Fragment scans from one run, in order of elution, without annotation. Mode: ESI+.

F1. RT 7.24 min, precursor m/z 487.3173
strong (>30%): 485.1088 485.2922
medium (5-30%): 98.9798 161.1280 173.0553 179.1293 243.8263 250.1946 251.1840 276.1778 277.7644 281.7189 318.2759 347.3107 410.7819 416.2211 485.3343 485.7942

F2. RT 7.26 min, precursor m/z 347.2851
strong (>30%): 86.0809 107.0716 133.0914 151.0975 152.0980 155.1790 183.2253 187.1496 235.7430 243.1431 252.2513 256.0874 287.2812 289.2614 307.2248 328.1727 331.3024 345.2443

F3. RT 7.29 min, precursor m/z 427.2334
strong (>30%): 151.0999 347.3155
medium (5-30%): 97.1096 102.0665 126.1002 133.0885 134.0934 152.1003 155.1070 167.0704 184.2340 196.1249 247.9079 250.8370 270.8455 285.2746 348.3216 425.2547

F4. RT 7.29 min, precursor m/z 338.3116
strong (>30%): 111.1155 124.0259 141.9329 219.0294 219.2121 225.2197 238.2643 240.2345 247.2346 251.2374 257.1041 267.1667 275.1697 303.3047 314.2585 321.3161 336.2506 336.2875

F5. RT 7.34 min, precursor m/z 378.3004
strong (>30%): 109.8689 160.0312 179.8948 193.0631 211.0598 232.0815 244.8376 251.1276 264.2055 278.1994 280.1014 297.1714 319.2250 324.1940 333.2436 336.2878 337.1534 369.2560

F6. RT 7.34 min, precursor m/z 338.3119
strong (>30%): 105.0702 114.0955 121.1003 123.1257 148.8294 165.1317 199.1048 217.1870 222.1246 230.9308 239.0765 296.3485 304.3330 311.1902 321.3160 336.1747 336.2258 336.2858

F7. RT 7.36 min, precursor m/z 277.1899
strong (>30%): 106.0783 114.9922 137.1258 147.1177 183.8239 207.1024 208.9945 255.1361 259.1252 273.0481 275.1239 275.2263
medium (5-30%): 272.2266

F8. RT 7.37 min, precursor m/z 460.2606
strong (>30%): 177.1081 189.1507 190.1209 237.2243 265.1735 279.1627 310.7267 311.1759 332.1580 368.2583 401.2897 421.3163 433.8183 449.3209 457.2739 457.2868 457.3037 457.8213

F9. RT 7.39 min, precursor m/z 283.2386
strong (>30%): 97.1196 115.1095 129.1355 133.0903 138.1391 139.1162 151.1105 186.1898 191.1788 192.2038 201.1939 219.2121 235.0895 237.2194 241.2105 243.2349 247.2380 281.1607

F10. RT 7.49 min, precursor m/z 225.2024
strong (>30%): 114.9559 118.9634 123.1235 137.1328 167.1427 180.1217 183.9615 185.1024 186.1219 193.1265 194.1706 200.9709 201.9681 207.2173
medium (5-30%): 154.1519

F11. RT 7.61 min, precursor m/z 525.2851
strong (>30%): 107.0830 133.0891 238.2215 263.2376 273.1204 282.2537 284.2634 332.0672 337.1823 413.2583 479.3456 483.3540 484.1419 493.3287 516.2754 522.3819 522.8558 523.3405

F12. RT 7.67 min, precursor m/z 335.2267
strong (>30%): 333.2396
medium (5-30%): 96.0750 115.0775 140.0214 223.9434 234.9552 237.1139 272.8869 276.1712 287.1227 295.1639 297.2568 315.2686 318.1446 319.2707 327.2107 329.0349 332.7130

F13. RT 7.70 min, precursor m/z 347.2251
strong (>30%): 105.0048 120.0446 127.1461 174.9270 193.1264 230.0210 263.9044 285.1059 307.1887 310.2776 313.1413 319.1926 320.1996 325.2049 327.1638 345.0741 345.1514 345.2397

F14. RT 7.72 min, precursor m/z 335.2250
strong (>30%): 97.9667 100.9837 127.0407 194.0541 201.1515 222.1926 236.1832 247.0972 267.1182 287.2374 292.2375 293.1739 310.2251 319.1913 325.2175 326.2035 333.1438 333.2564

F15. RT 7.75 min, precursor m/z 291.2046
strong (>30%): 112.0763 160.1342 168.9408 201.0329
medium (5-30%): 105.0701 201.1571 251.1272 251.2313 270.2859 289.1484

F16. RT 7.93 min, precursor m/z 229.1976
strong (>30%): 201.1847
medium (5-30%): 97.9963 103.0785 109.1046 130.0191 131.1083 139.0506 148.1018 179.1801 187.1252 202.1896 219.1918 227.1596
weak (<5%): 118.0945 166.1074 219.2124

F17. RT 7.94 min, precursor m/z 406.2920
strong (>30%): 111.0045 141.1636 177.1165 195.1197 196.1224 211.0799 225.2619 275.2593 336.0359 339.2834 343.3021 360.2968 360.3254 361.3288 362.1995 362.4343 375.3733 404.2895

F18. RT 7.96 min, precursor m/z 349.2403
strong (>30%): 267.0792 347.2647
medium (5-30%): 121.1505 128.9885 142.9830 163.1503 164.1177 200.0493 209.8700 218.1734 236.9301 251.1525 257.0437 257.2543 259.1251 260.9802 305.3613 326.2574

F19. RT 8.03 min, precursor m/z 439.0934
strong (>30%): 135.0041 156.9470 172.1106 177.1136 199.1723 234.0443 236.0428 276.1518 308.1573 318.1912 370.2512 381.2964 382.0623 386.0562 400.2184 430.8392 437.2310 437.3150

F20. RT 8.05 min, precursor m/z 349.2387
strong (>30%): 131.0469 150.8319 162.0567 185.1026 207.2090 258.9525 260.2127 263.1682 267.0406 295.0037 295.1234 306.1900 306.9741 347.1481 347.1778 347.2516 347.2964
medium (5-30%): 233.2260

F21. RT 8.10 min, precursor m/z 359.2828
strong (>30%): 267.2704 268.2811 286.2862 341.3011 342.3091
medium (5-30%): 134.0692 143.0475 155.1867 191.0360 204.0895 207.8512 249.2515 270.2602 285.2680 313.1947 316.7019 323.2774 359.2854

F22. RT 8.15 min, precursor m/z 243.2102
strong (>30%): 215.2035 233.2089
medium (5-30%): 95.0850 99.1366 103.0787 116.1006 117.0891 141.0741 145.0733 159.1414 163.1559 187.1229 188.0687 214.8765 216.2063 226.1414 229.1864 241.1694

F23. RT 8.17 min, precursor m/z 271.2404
strong (>30%): 93.0696 121.1025 123.1325 135.0065 135.0967 149.1313 165.1599 173.1525 186.1005 196.1812 210.1934 227.1509 229.2197 269.1393
medium (5-30%): 132.0971 209.1157

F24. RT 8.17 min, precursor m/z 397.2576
strong (>30%): 118.8702 133.1055 159.1187 188.1532 239.1998 247.2416 254.2984 270.0968 321.8192 322.3514 349.2838 352.7066 354.2557 386.7450 394.3041 395.2551 395.3086 395.3660

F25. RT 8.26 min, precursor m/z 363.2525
strong (>30%): 98.9762 149.0251 185.8890 208.1471 221.1976 225.1489 226.9503 231.0613 247.1323 269.9630 272.1912 321.2129 321.2457 343.3066 361.1490 361.2805 361.3070 363.2499

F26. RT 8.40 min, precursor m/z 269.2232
strong (>30%): 111.0886 118.0905 123.1193 123.1547 135.1200 137.1402 143.1049 155.1126 179.1699 181.1600 205.1982 206.2065 207.1377 223.2066 229.2196 266.9044 267.1288 267.1638

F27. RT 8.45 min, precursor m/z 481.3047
strong (>30%): 119.0940 279.1569 300.8510 315.7898 353.2980 411.3280 418.2511 423.3216 441.2755 441.8025 456.2931 473.6777 478.2237 478.9725 479.1860 479.2389 479.3412 479.3864

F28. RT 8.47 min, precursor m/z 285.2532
strong (>30%): 97.1003 117.0914 153.1263 171.2099 173.0848 183.1155 187.1721 201.1833 215.2065 216.2033 241.2423 243.2278 244.9878 256.7672 264.8246
medium (5-30%): 181.1629 264.1157 283.1449

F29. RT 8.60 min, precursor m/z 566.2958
strong (>30%): 485.3774 532.3568 532.8651
medium (5-30%): 158.9627 254.1398 313.2378 323.7365 329.1447 352.7598 358.2572 421.2589 486.3853 510.3390 510.8503 533.3725 534.3754 563.6037 564.4223

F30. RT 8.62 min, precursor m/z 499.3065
strong (>30%): 133.0898 143.9658 144.0852 165.0939 169.1926 233.1933 359.0300 362.2047 373.2068 380.7809 402.2848 423.6743 430.9108 488.3622 496.3184 496.8112 497.3084 497.3557

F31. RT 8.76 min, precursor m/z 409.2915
strong (>30%): 185.9027 187.1612 207.9607 225.1879 238.7326 257.0319 270.9848 276.7746 278.2466 296.9149 364.8568 379.2016 380.2759 384.0537 384.1941 391.3149 401.0200 407.2374

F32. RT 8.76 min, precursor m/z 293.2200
strong (>30%): 160.1328 161.1388
medium (5-30%): 102.0951 106.0807 158.1164 214.1742 222.8941 226.9444 227.2623 254.1207 291.1102

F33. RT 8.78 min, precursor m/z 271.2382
strong (>30%): 243.2319
medium (5-30%): 86.0387 107.0875 111.1181 127.1512 135.0045 143.0907 160.9671 173.1555 185.1681 203.1983 205.9737 209.1190 230.1488 244.2332 244.2423 245.2371 261.2482

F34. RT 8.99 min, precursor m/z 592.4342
strong (>30%): 155.0658 175.1333 255.9453 281.0559 285.2823 352.8983 361.2736 381.2976 415.9836 416.2759 417.6983 476.8847 560.3967 568.3672 574.0132 589.4279 590.3994 590.4346

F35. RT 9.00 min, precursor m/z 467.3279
strong (>30%): 145.1479 223.2838 247.0264 299.9717 345.1202 374.2959 377.3246 412.2332 425.1422 425.3474 446.2863 464.0768 464.2311 464.4034 465.1664 465.2007 465.3288 465.4798

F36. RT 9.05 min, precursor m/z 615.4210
strong (>30%): 111.0740 171.1031 477.0363 479.2253 549.4852 582.4006 583.9092 611.9385 612.4253 612.9056 612.9362 613.3392
medium (5-30%): 129.9899 145.0998 393.3450 432.8916 582.8966 611.4066

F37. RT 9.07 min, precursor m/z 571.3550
strong (>30%): 115.1121 173.1545 180.9594 243.1811 272.6982 317.1705 359.7618 539.4963 569.3043 569.4017
medium (5-30%): 183.1021 272.2052 301.2162 311.2438 364.9254 406.9726 432.9333 544.4214

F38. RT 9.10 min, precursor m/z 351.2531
strong (>30%): 97.1043 218.1831 247.1263 349.1903 349.2250 349.2733

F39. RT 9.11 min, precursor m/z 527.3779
strong (>30%): 158.9156 236.2359 257.1977 265.9656 269.2571 286.2120 436.1231 440.7989 450.8717 481.2090 523.8657 525.2880
medium (5-30%): 166.0232 194.9568 227.9708 270.9940 361.6589 404.2305

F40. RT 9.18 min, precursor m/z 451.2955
strong (>30%): 122.1057 125.1372 132.9898 135.0045 296.9287 308.9551 315.0053 356.2296 377.7884 381.2958 382.3069 449.1936
medium (5-30%): 202.9997 317.0215 367.2215 381.9816 448.2775 449.3582

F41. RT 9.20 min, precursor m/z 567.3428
strong (>30%): 123.0952 200.0388 209.0384 302.9362 362.9131 430.9093 431.0881 431.9108 466.1108 499.1828 514.3933 530.3315 553.3924 564.3502 564.9413 565.3851 565.4263 567.3430

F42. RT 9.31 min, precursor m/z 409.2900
strong (>30%): 107.9750 109.8630 135.0070 174.8595 255.0355 270.9826 279.8693 290.0791 305.1784 407.1805
medium (5-30%): 134.9444 180.1465 257.0513 267.1455 269.1531 336.3256 347.8505 362.0873

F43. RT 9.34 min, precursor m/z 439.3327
strong (>30%): 108.0804 171.0381 254.2666 270.9713 273.0589 283.1816 294.9634 354.2077 436.2522 436.8177 437.2328
medium (5-30%): 90.0780 173.0795 271.1122 273.1411 366.1810 369.2991 436.3312

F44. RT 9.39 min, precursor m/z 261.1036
strong (>30%): 131.0062 135.0021 182.0022 187.0549 196.1870 201.0393 201.1042 206.1107 259.0873 259.1164

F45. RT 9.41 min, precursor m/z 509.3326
strong (>30%): 132.9886 142.9359 152.0469 264.2708 265.9721 310.0228 314.2316 318.9093 354.0240 378.2099 412.1882 416.0154 441.3507 469.3301 500.6956 507.1066 507.3187 507.8086

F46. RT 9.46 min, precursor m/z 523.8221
strong (>30%): 120.9868 170.0273 234.8953 267.2106 270.0910 327.9363 365.2679 454.8706 455.3249 492.7831 498.6010 508.4637 512.3871 521.2960 521.3596 521.3914 521.5096 522.2600

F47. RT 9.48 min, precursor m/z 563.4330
strong (>30%): 99.1229 113.1307 135.0071 155.1822 163.1384 175.1338 176.0669 226.9549 244.9849 254.1399 299.2862 313.3087 314.9981 325.9714 364.3289 420.1750 487.3550 561.4092

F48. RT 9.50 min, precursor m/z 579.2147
strong (>30%): 164.9221
medium (5-30%): 94.9163 128.1134 142.9381 210.9305 223.2062 243.9422 286.9619 323.1529 379.9150 511.2869 512.2670 553.1911 563.4725 575.3962 576.0648 576.6143 577.6327

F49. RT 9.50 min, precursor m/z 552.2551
strong (>30%): 142.9415 511.2833 512.2821
medium (5-30%): 108.0887 143.9538 144.9356 149.1261 160.9519 218.0745 244.9877 299.3478 481.2601 494.0424 511.3600 513.2860 514.2894 529.3021 550.6133

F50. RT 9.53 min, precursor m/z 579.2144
strong (>30%): 164.9219
medium (5-30%): 109.0945 142.9423 166.9162 210.9320 306.9049 347.0338 482.3279 483.2374 502.9560 540.3235 575.4056 576.6953 576.9725 577.4091
weak (<5%): 315.0012 548.3287 575.8831

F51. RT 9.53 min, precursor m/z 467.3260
strong (>30%): 328.9494 401.1912 405.4038 422.6666 423.2110 428.1714 463.8446 464.2930 465.1676 465.2516 465.3203 465.3638
medium (5-30%): 165.8284 252.8958 260.7207

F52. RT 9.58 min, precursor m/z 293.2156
strong (>30%): 158.9722 160.1343 161.1342
medium (5-30%): 140.1090 158.1213 161.1513 162.0317 177.2014 195.0513 223.0932 226.9863 227.9468 274.2308 291.1610 291.2051 291.2323
weak (<5%): 290.8385

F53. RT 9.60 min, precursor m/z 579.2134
strong (>30%): 164.9220
medium (5-30%): 130.0034 133.1102 139.0743 142.9407 157.1969 166.8499 210.9267 282.0973 296.6917 460.5327 463.2744 476.6578 511.2891 529.2773 576.4020 576.4443 577.4012

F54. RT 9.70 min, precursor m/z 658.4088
strong (>30%): 113.0291 115.1148 159.1517 173.1546 214.1587 222.9210 243.1853 272.2014 301.2164 301.7174 339.2601 639.4196 655.0010 655.3355 655.4206 655.4711 656.3981 656.5889

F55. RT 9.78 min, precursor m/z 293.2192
strong (>30%): 160.1360
medium (5-30%): 112.1128 115.0653 124.1331 127.1042 152.0325 158.9662 160.0243 161.1376 162.1334 184.9842 190.9899 203.9169 226.9549 273.2336 291.1468 291.1731 291.2940

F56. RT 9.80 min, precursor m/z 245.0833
strong (>30%): 125.1506 135.0045 159.0714 183.0940 203.0054 243.0510 243.0815 243.1844

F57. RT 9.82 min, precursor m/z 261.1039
strong (>30%): 125.0015 191.0943 199.1420 259.0887
medium (5-30%): 105.9476 134.9721 201.2003

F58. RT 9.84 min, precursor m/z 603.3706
strong (>30%): 132.9910 135.0074 241.1188 270.9813 313.3013 319.1870 401.9256 427.2911 435.1476 465.2135 546.3040 553.8003 566.0398 566.7977 600.3042 601.0749 601.3336 601.5005

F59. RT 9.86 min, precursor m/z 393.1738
strong (>30%): 76.8991 135.0046 150.0294 167.0329 233.1478 255.9295 256.9621 265.9629 307.1601 310.0549 310.3389 333.1069 391.1620 391.2025 391.2722
medium (5-30%): 132.9796

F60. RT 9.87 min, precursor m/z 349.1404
strong (>30%): 199.7802 243.0668 262.9888 281.0293 282.0010 304.1781 347.1295 347.2710
medium (5-30%): 279.7929

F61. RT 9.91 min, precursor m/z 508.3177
strong (>30%): 142.9429 197.9810 239.2559 265.9733 270.8241 270.9846 306.8914 315.2101 371.1567 374.9662 425.3228 440.8790 440.9500 462.8856 497.8724 505.2535 505.4056 506.2113

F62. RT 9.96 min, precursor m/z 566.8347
strong (>30%): 200.1434 430.9109 431.9034 565.3292
medium (5-30%): 158.9662 159.9715 201.9381 202.9887 226.9545 227.9578 497.3535 498.9011 500.3718 500.9106 518.2021 530.3601 564.0488 565.2086

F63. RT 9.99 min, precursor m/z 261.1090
strong (>30%): 129.9926 132.9844 165.8879 176.0276 216.1072 259.0435 259.0787 259.1204
medium (5-30%): 184.9113

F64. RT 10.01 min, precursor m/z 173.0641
strong (>30%): 107.9731 143.0887 147.1161

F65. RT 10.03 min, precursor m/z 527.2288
strong (>30%): 142.9389 220.0513 289.1751 315.1998 372.1586 381.2864 391.9341 396.1376 463.1945 524.8423 524.9792 525.2903 525.3349 525.4307
medium (5-30%): 357.1474 493.3006 511.3970 525.5377

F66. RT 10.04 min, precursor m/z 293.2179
strong (>30%): 136.9308 160.1371 161.0643 182.0401 220.0718
medium (5-30%): 105.9600 133.1059 140.9256 156.1408 197.0554 211.1417 211.9431 228.9460 229.9982 249.1833 255.1596 268.0508 291.2193

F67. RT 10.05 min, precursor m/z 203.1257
strong (>30%): 98.0401 105.0054 114.9543 123.0380 125.0395 157.1222 160.9471 161.9713 166.0134 167.1410 171.1086 173.0746 173.1217 180.9944 182.9677 187.0716 188.0706 189.9627

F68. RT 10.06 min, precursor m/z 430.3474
strong (>30%): 149.0607 158.9661 226.9486 229.2019 270.8635 287.0399 309.2760 311.2993 312.2912 328.0590 343.1266 361.0089 361.0997 365.1121 368.3364 389.2041 428.2421 428.3759

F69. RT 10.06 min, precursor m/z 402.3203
strong (>30%): 166.0902 281.2295 281.2628 283.0246 283.2645 285.2824 289.1241 295.1928 301.0655 305.2446 344.2999 357.4179 377.1585 382.7682 399.3006 400.3352 400.3751
medium (5-30%): 87.9190

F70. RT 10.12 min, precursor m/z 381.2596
strong (>30%): 158.9688 242.9211 290.0557 311.1285 311.1847 364.0104 365.9077 377.0429 378.3116 379.1714
medium (5-30%): 199.1999 244.7329

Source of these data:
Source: Homo sapiens
MS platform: maXis
Sample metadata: extract: ethanol-water (1:1); material: skin swab; method: electrospray ionization (positive), C18 reverse phase, maXis Impact; clinical group: healthy
Project: 3D molecular analysis of skin surface -man -Woman. MS/MS Data
Accession: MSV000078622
